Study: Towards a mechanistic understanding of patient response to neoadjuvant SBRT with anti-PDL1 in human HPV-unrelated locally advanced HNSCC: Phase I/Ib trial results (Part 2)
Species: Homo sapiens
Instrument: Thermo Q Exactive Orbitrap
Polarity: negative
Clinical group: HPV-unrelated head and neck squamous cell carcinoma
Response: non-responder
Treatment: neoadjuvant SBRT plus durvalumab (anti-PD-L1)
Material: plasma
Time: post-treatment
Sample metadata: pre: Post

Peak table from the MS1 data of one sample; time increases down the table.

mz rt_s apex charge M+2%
229.108 226 2.1e4 - -
203.056 226 2.1e4 - -
140.034 226 2.0e4 - -
287.150 226 1.9e4 - -
245.103 226 1.8e4 - -
130.050 226 1.6e4 - -
157.051 227 1.9e5 - -
241.144 227 1.6e5 - -
146.071 227 1.5e5 - -
150.066 227 1.4e5 - -
161.082 227 1.3e5 - -
148.062 227 1.3e5 - -
186.078 227 1.3e5 - -
100.003 227 1.2e5 - -
201.025 227 1.2e5 - -
135.893 227 1.2e5 - -
134.071 227 1.1e5 - -
144.055 227 1.1e5 - -
165.018 227 1.1e5 - -
160.934 227 1.1e5 - -
197.901 227 1.0e5 - -
174.953 227 1.0e5 - -
213.089 227 9.4e4 - -
160.910 227 9.3e4 - -
200.093 227 9.3e4 - -
123.901 227 9.0e4 - -
131.070 227 9.0e4 - -
202.987 227 8.7e4 - -
198.078 227 8.4e4 - -
175.062 227 8.2e4 - -
274.879 227 7.8e4 - -
210.930 227 7.7e4 - -
177.077 227 7.7e4 - -
172.062 227 7.7e4 - -
201.112 227 7.4e4 - -
133.039 227 6.9e4 - -
189.077 227 6.7e4 - -
215.128 227 6.6e4 - -
185.082 227 6.4e4 - -
281.248 227 6.2e4 - -
295.807 227 5.5e4 - -
315.181 227 5.2e4 - -
80.024 227 4.9e4 - -
132.899 227 4.8e4 - -
160.062 227 4.7e4 - -
240.100 227 4.4e4 - -
203.092 227 4.3e4 - -
187.009 227 4.3e4 - -
144.976 227 4.0e4 - -
175.098 227 3.8e4 - -
215.092 227 3.7e4 - -
205.072 227 3.5e4 - -
243.100 227 3.4e4 - -
259.155 227 3.3e4 - -
214.109 227 3.3e4 - -
266.116 227 3.3e4 - -
202.109 227 2.9e4 - -
199.097 227 2.8e4 - -
183.102 227 2.8e4 - -
189.112 227 2.6e4 - -
221.081 227 2.6e4 - -
232.924 227 2.5e4 - -
169.051 227 2.4e4 - -
231.087 227 2.4e4 - -
169.086 227 2.3e4 - -
193.072 227 2.3e4 - -
243.124 227 2.2e4 - -
144.044 227 2.2e4 - -
257.139 227 2.2e4 - -
298.807 227 1.5e5 - -
171.102 227 1.3e5 - -
243.160 227 1.2e5 - -
221.121 227 1.1e5 - -
240.160 227 7.1e4 - -
229.144 227 6.6e4 - -
211.921 227 6.3e4 - -
145.086 227 5.3e4 - -
253.809 227 4.6e4 - -
245.082 227 4.4e4 - -
185.117 227 4.4e4 - -
180.940 227 4.3e4 - -
183.067 227 4.2e4 - -
343.212 227 3.7e4 - -
88.039 227 3.5e4 - -
227.128 227 3.0e4 - -
93.044 227 2.9e4 - -
245.139 227 2.8e4 - -
203.128 227 2.5e4 - -
145.031 227 2.5e4 - -
228.160 227 2.2e4 - -
273.171 227 2.1e4 - -
73.028 228 1.3e5 - -
174.040 228 7.7e4 - -
275.054 228 3.4e4 - -
199.133 228 3.3e4 - -
269.176 228 3.2e4 - -
271.191 228 2.8e4 - -
156.000 228 2.6e4 - -
116.070 228 2.2e4 - -
301.202 228 1.9e4 - -
